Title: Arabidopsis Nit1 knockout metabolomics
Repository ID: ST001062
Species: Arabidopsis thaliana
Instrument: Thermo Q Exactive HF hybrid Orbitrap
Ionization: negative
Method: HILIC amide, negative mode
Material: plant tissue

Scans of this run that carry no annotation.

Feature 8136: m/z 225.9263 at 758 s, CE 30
61.9870; 1.00 | 225.9265; 0.63

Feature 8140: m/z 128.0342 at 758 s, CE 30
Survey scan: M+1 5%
62.8429; 0.02 | 74.6503; 0.02 | 89.4246; 0.02 | 100.3149; 0.02 | 128.0342; 1.00

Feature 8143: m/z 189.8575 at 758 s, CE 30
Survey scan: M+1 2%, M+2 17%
61.9870; 0.17 | 143.8642; 1.00 | 161.8749; 0.48 | 189.8577; 0.15

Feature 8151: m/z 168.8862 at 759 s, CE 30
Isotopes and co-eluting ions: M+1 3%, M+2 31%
61.9871; 0.09 | 122.8931; 1.00

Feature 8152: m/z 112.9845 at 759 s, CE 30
68.9945; 1.00 | 70.6904; 0.66 | 71.5864; 0.66 | 83.0408; 0.79 | 89.3072; 0.60

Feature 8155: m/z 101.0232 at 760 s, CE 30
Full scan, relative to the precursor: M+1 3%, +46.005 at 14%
59.0127; 0.64 | 63.0174; 0.10 | 73.0282; 1.00 | 101.0232; 0.23

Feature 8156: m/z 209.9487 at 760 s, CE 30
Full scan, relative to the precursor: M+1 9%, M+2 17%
61.9870; 1.00 | 209.9488; 0.75

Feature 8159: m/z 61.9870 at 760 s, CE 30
61.9870; 1.00

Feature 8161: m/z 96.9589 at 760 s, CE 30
78.9578; 0.76 | 79.9560; 0.06 | 96.9589; 1.00

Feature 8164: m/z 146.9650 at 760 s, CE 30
61.9870; 1.00

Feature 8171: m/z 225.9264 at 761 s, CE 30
61.9870; 1.00 | 225.9265; 0.58

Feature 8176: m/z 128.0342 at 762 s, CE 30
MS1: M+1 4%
108.5409; 0.02 | 120.4143; 0.02 | 128.0343; 1.00

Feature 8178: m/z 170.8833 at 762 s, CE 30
61.9871; 0.10 | 124.8901; 1.00

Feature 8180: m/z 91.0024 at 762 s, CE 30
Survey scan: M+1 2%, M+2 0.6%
72.7444; 1.00

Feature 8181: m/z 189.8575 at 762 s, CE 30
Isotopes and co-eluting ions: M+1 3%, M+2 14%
61.9870; 0.15 | 143.8642; 1.00 | 161.8749; 0.48 | 189.8577; 0.13

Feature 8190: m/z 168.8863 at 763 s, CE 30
61.9871; 0.09 | 122.8931; 1.00

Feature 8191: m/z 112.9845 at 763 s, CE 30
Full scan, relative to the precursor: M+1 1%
57.8023; 0.59 | 68.9945; 1.00 | 92.4119; 0.55 | 101.9874; 0.63

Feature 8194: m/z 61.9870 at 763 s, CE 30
61.9870; 1.00

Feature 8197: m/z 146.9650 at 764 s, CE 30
61.9870; 1.00

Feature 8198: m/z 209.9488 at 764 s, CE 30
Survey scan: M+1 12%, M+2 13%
61.9870; 1.00 | 209.9488; 0.66

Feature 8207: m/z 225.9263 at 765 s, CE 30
61.9870; 1.00 | 225.9265; 0.65

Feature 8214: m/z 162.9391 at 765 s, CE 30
61.9870; 1.00

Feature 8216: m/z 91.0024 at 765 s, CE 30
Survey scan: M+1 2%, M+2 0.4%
63.5355; 0.93 | 77.0656; 1.00

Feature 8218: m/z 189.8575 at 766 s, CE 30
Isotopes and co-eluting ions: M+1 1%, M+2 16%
61.9870; 0.16 | 143.8642; 1.00 | 161.8749; 0.47 | 189.8577; 0.14

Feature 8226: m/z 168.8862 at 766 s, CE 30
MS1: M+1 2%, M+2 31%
61.9870; 0.09 | 122.8931; 1.00

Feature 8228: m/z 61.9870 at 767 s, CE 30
61.9870; 1.00

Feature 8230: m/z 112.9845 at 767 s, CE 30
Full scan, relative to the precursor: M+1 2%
64.3136; 0.48 | 68.9946; 1.00

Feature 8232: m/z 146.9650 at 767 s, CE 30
61.9870; 1.00

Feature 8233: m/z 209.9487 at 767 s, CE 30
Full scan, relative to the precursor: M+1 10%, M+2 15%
61.9871; 1.00 | 209.9489; 0.77

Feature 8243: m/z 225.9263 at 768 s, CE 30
61.9871; 1.00 | 225.9265; 0.65
